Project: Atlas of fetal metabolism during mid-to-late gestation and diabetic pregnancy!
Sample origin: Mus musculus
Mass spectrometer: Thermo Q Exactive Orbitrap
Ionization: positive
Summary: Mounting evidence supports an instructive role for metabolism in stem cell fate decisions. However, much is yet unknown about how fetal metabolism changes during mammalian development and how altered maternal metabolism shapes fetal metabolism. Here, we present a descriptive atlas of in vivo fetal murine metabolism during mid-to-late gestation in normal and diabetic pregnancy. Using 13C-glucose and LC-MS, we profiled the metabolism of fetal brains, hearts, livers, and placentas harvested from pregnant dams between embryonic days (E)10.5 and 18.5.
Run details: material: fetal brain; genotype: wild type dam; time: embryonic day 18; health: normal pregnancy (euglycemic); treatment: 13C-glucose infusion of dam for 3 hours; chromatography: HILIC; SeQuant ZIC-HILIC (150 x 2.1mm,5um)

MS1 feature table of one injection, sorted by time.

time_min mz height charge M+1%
1.36 590.3582 1.4e6 - -
1.41 504.3219 2.4e7 1 32
1.41 836.5407 7.7e5 1 53
1.41 487.2950 7.3e5 - -
1.41 518.3374 4.3e5 - -
1.41 672.3400 2.5e5 - -
1.41 884.5405 2.5e5 1 65
1.41 509.2775 2.2e5 - -
1.41 532.3532 2.1e5 - -
1.45 654.3294 2.1e6 1 32
1.45 638.3348 9.1e5 1 33
1.45 804.5506 7.5e5 1 61
1.45 764.5185 6.9e5 1 47
1.45 680.4780 4.5e5 1 43
1.45 748.5246 4.0e5 1 54
1.45 904.5873 3.2e5 1 43
1.45 801.5492 3.1e5 - -
1.45 790.5341 2.6e5 - -
1.45 740.5194 2.3e5 - -
1.45 663.4509 1.9e5 - -
1.50 732.5508 1.7e7 1 44
1.50 758.5665 4.9e6 1 50
1.50 782.5663 3.8e6 1 55
1.50 730.5354 3.7e6 1 49
1.50 806.5662 2.6e6 1 50
1.50 808.5812 1.9e6 1 52
1.50 768.5670 1.9e6 1 52
1.50 780.5507 1.2e6 1 42
1.50 502.3143 1.2e6 1 34
1.50 810.5975 1.1e6 1 49
1.50 81.3940 9.9e5 - -
1.50 756.5506 8.5e5 1 41
1.50 832.5820 7.7e5 1 50
1.50 728.5197 5.4e5 1 36
1.50 834.5963 4.9e5 1 66
1.50 754.5351 4.5e5 1 52
1.50 81.5054 3.9e5 - -
1.50 563.1964 3.6e5 - -
1.50 918.5729 3.3e5 - -
1.50 778.5347 3.3e5 1 54
1.50 327.3355 2.9e5 - -
1.50 746.5654 2.9e5 - -
1.50 396.3095 2.8e5 - -
1.50 78.5033 2.8e5 - -
1.50 283.1553 2.6e5 - -
1.50 384.7706 2.5e5 - -
1.50 526.4293 2.5e5 - -
1.50 84.6200 2.5e5 - -
1.50 84.2845 2.4e5 - -
1.50 391.2828 2.3e5 - -
1.50 540.4448 2.2e5 - -
1.50 86.9512 2.0e5 - -
1.50 568.5816 1.9e5 - -
1.55 760.5819 1.2e7 1 43
1.55 706.5354 6.0e6 1 41
1.55 704.5196 3.5e6 1 43
1.55 310.3090 1.9e6 1 20
1.55 591.5798 1.7e6 1 46
1.55 282.3289 1.5e6 - -
1.55 786.5981 1.4e6 1 49
1.55 282.4049 1.3e6 1 15
1.55 678.5037 1.1e6 1 39
1.55 282.2447 1.0e6 - -
1.55 593.5963 8.4e5 1 42
1.55 468.1892 6.7e5 1 36
1.55 84.5085 6.0e5 - -
1.55 282.3133 5.8e5 - -
1.55 282.3034 5.4e5 - -
1.55 563.6921 4.8e5 - -
1.55 394.3512 4.6e5 - -
1.55 312.3245 4.6e5 - -
1.55 452.3933 4.0e5 - -
1.55 198.1846 3.8e5 - -
1.55 451.1626 3.8e5 - -
1.55 438.3772 3.6e5 - -
1.55 488.3566 3.6e5 - -
1.55 408.3667 3.5e5 - -
1.55 702.5035 3.3e5 1 51
1.55 792.5497 3.3e5 1 39
1.55 902.5760 3.0e5 - -
1.55 532.3827 2.8e5 - -
1.55 444.3305 2.8e5 - -
1.55 766.5538 2.8e5 - -
1.55 282.2364 2.7e5 - -
1.55 619.6110 2.7e5 - -
1.55 496.4191 2.6e5 - -
1.55 338.3403 2.6e5 - -
1.55 350.3252 2.6e5 - -
1.55 364.3407 2.6e5 - -
1.55 482.4034 2.5e5 - -
1.55 72.0437 2.4e5 - -
1.55 280.3860 2.2e5 - -
1.55 81.6179 2.1e5 - -
1.55 280.2311 1.9e5 - -
1.60 282.2778 3.7e8 1 20
1.60 563.5489 1.6e8 1 40
1.60 280.2626 9.0e7 1 20
1.60 561.5335 3.1e7 1 39
1.60 299.3044 1.9e7 1 20
1.60 565.5634 1.6e7 1 38
